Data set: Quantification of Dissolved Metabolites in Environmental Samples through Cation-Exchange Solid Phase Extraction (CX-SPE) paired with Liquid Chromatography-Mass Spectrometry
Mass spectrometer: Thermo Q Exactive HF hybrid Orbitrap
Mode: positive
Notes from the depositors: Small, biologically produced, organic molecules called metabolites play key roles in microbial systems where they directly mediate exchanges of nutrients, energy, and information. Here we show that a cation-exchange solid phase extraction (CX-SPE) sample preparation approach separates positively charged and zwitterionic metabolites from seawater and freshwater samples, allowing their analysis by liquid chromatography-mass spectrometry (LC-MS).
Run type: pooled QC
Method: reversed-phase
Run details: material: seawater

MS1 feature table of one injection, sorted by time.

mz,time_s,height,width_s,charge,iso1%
102.531,52,5.8e4,4,-,-
160.039,52,5.3e4,2,-,-
204.967,52,5.3e4,3,-,-
186.185,52,4.8e4,5,-,-
208.955,52,4.7e4,2,-,-
117.960,52,4.6e4,2,-,-
281.140,52,1.2e5,2,-,-
370.056,52,1.2e5,3,-,-
199.127,52,7.2e4,2,-,-
171.102,52,6.0e4,6,-,-
121.101,52,5.4e4,3,-,-
130.526,52,5.0e4,2,-,-
97.084,53,4.2e5,3,-,-
140.068,53,2.1e5,3,-,-
195.959,53,1.4e5,7,-,-
282.147,53,9.5e4,1,-,-
209.154,53,5.6e4,4,-,-
164.062,53,3.2e5,3,-,-
99.056,53,2.8e5,3,-,-
139.075,53,1.4e5,34,-,-
303.122,53,8.4e4,2,-,-
306.076,53,7.6e4,2,-,-
237.001,53,6.1e4,4,-,-
118.050,53,5.5e4,3,-,-
134.987,53,1.4e5,12,-,-
295.006,53,1.2e5,3,-,-
364.065,54,3.9e5,2,-,-
134.118,54,2.1e5,2,-,-
180.087,54,1.5e5,6,-,-
206.040,54,1.1e5,6,-,-
214.987,54,9.8e4,3,-,-
354.068,54,9.6e4,2,-,-
256.964,54,7.9e4,2,-,-
386.085,54,7.7e4,3,-,-
240.996,54,6.8e4,2,-,-
160.133,54,4.3e5,2,-,-
209.024,54,3.9e5,2,-,-
401.124,54,3.5e5,2,-,-
125.079,54,3.1e5,1,-,-
186.992,54,3.1e5,2,-,-
135.023,54,2.5e5,2,-,-
173.003,54,2.2e5,4,-,-
150.055,54,2.1e5,1,-,-
479.509,54,2.1e5,1,-,-
205.002,54,2.0e5,2,-,-
308.081,54,1.5e5,1,-,-
91.510,54,1.4e5,2,-,-
127.087,54,1.4e5,2,-,-
98.097,54,1.3e5,34,-,-
215.996,54,1.3e5,1,-,-
189.025,54,1.3e5,2,-,-
186.543,54,1.0e5,2,-,-
158.039,54,9.5e4,6,-,-
284.002,54,6.3e4,3,-,-
194.118,54,4.2e5,2,-,-
197.985,54,3.5e5,2,-,-
142.526,54,3.3e5,2,-,-
119.016,54,3.0e5,1,-,-
176.055,54,2.7e5,2,-,-
284.044,54,2.4e5,2,-,-
258.109,54,2.0e5,2,-,-
168.066,54,2.0e5,2,-,-
228.018,54,1.9e5,3,-,-
114.086,54,1.8e5,2,-,-
198.051,54,1.8e5,2,-,-
202.964,54,1.7e5,2,-,-
147.003,54,1.5e5,2,-,-
299.009,54,1.5e5,2,-,-
143.118,54,1.4e5,2,-,-
188.030,54,1.4e5,3,-,-
158.045,54,1.4e5,1,-,-
184.046,54,1.3e5,2,-,-
170.081,54,1.2e5,2,-,-
181.029,54,1.1e5,2,-,-
142.123,54,9.2e4,1,-,-
255.056,54,7.8e4,6,-,-
138.066,54,6.7e4,3,-,-
152.071,55,4.3e5,4,-,-
249.055,55,4.2e5,2,-,-
223.039,55,3.8e5,3,-,-
333.076,55,3.5e5,1,-,-
231.045,55,3.0e5,1,-,-
181.109,55,2.9e5,2,-,-
112.051,55,2.6e5,2,-,-
138.091,55,2.5e5,2,-,-
158.081,55,2.1e5,2,-,-
239.011,55,2.1e5,2,-,-
284.099,55,2.0e5,1,-,-
126.055,55,2.0e5,2,-,-
284.186,55,1.9e5,1,-,-
132.537,55,1.7e5,3,-,-
268.154,55,1.7e5,2,-,-
176.092,55,1.5e5,1,-,-
101.108,55,1.4e5,2,-,-
175.050,55,1.2e5,41,-,-
196.097,55,1.2e5,2,-,-
186.076,55,1.2e5,1,-,-
156.102,55,1.1e5,2,-,-
365.070,55,1.1e5,2,-,-
229.119,55,1.1e5,2,-,-
200.128,55,1.0e5,4,-,-
185.092,55,9.2e4,2,-,-
199.108,55,8.1e4,2,-,-
170.118,55,8.1e4,5,-,-
187.108,55,7.8e4,2,-,-
109.065,55,7.8e4,20,-,-
157.097,55,7.8e4,2,-,-
207.062,55,7.3e4,2,-,-
219.134,55,6.9e4,2,-,-
93.070,55,6.2e4,8,-,-
267.059,55,4.1e5,2,-,-
121.040,55,4.1e5,2,-,-
259.013,55,4.1e5,2,-,-
387.044,55,3.1e5,2,-,-
113.031,55,3.0e5,2,-,-
385.038,55,2.9e5,1,-,-
369.033,55,2.7e5,1,-,-
285.070,55,2.6e5,2,-,-
263.034,55,2.2e5,1,-,-
261.028,55,2.1e5,2,-,-
175.018,55,2.1e5,2,-,-
142.086,55,2.1e5,2,-,-
360.006,55,1.9e5,1,-,-
124.539,55,1.8e5,2,-,-
112.076,55,1.7e5,26,-,-
172.097,55,1.5e5,2,-,-
165.034,55,1.5e5,2,-,-
208.097,55,1.4e5,2,-,-
140.071,55,1.4e5,2,-,-
189.007,55,1.4e5,2,-,-
233.060,55,1.2e5,3,-,-
269.055,55,1.1e5,1,-,-
143.002,55,1.0e5,2,-,-
186.113,55,1.0e5,3,-,-
123.531,55,9.5e4,4,-,-
261.144,55,8.8e4,4,-,-
149.035,55,8.6e4,244,-,-
161.012,55,8.5e4,2,-,-
129.055,55,7.0e4,17,-,-
403.043,55,4.2e5,2,-,-
137.059,55,3.8e5,2,-,-
399.017,55,3.8e5,2,-,-
337.989,55,3.4e5,2,-,-
279.033,55,3.4e5,2,-,-
149.023,55,3.1e5,14,-,-
265.053,55,3.0e5,1,-,-
128.030,55,2.9e5,2,-,-
283.058,55,2.5e5,2,-,-
139.538,55,2.3e5,1,-,-
482.000,55,2.3e5,1,-,-
101.024,55,2.2e5,2,-,-
691.103,55,2.2e5,2,-,-
99.018,55,2.2e5,1,-,-
104.043,55,2.0e5,2,-,-
184.028,55,1.9e5,2,-,-
105.049,55,1.8e5,2,-,-
131.039,55,1.8e5,3,-,-
340.028,55,1.8e5,2,-,-
236.149,55,1.8e5,1,-,-
245.981,55,1.6e5,2,-,-
125.060,55,1.5e5,22,-,-
110.526,55,1.4e5,2,-,-
331.018,55,1.4e5,2,-,-
112.040,55,1.3e5,3,-,-
317.012,55,1.3e5,1,-,-
190.107,55,1.3e5,6,-,-
349.144,55,1.2e5,2,-,-
127.527,55,1.2e5,2,-,-
197.027,55,1.1e5,2,-,-
185.034,55,1.1e5,2,-,-
281.045,55,1.1e5,2,-,-
366.037,55,1.1e5,1,-,-
108.513,55,9.8e4,2,-,-
218.005,55,9.7e4,2,-,-
219.044,55,9.5e4,2,-,-
225.087,55,8.8e4,2,-,-
301.065,55,8.6e4,1,-,-
238.107,55,8.2e4,4,-,-
216.123,55,7.5e4,2,-,-
368.023,55,7.4e4,2,-,-
185.154,55,6.9e4,22,-,-
363.044,55,4.0e5,2,-,-
313.007,55,2.9e5,2,-,-
211.033,55,2.8e5,2,-,-
179.017,55,2.4e5,2,-,-
174.991,55,2.3e5,3,-,-
97.077,55,2.1e5,2,-,-
220.043,55,1.8e5,2,-,-
133.541,55,1.6e5,2,-,-
299.001,55,1.5e5,2,-,-
131.529,55,1.4e5,2,-,-
275.008,55,1.4e5,1,-,-
179.013,55,1.2e5,2,-,-
183.038,55,1.2e5,2,-,-
142.547,55,1.2e5,2,-,-
283.054,55,1.2e5,1,-,-
154.086,55,1.1e5,9,-,-
210.027,55,9.7e4,3,-,-
161.006,55,7.1e4,6,-,-
122.033,56,3.4e5,2,-,-
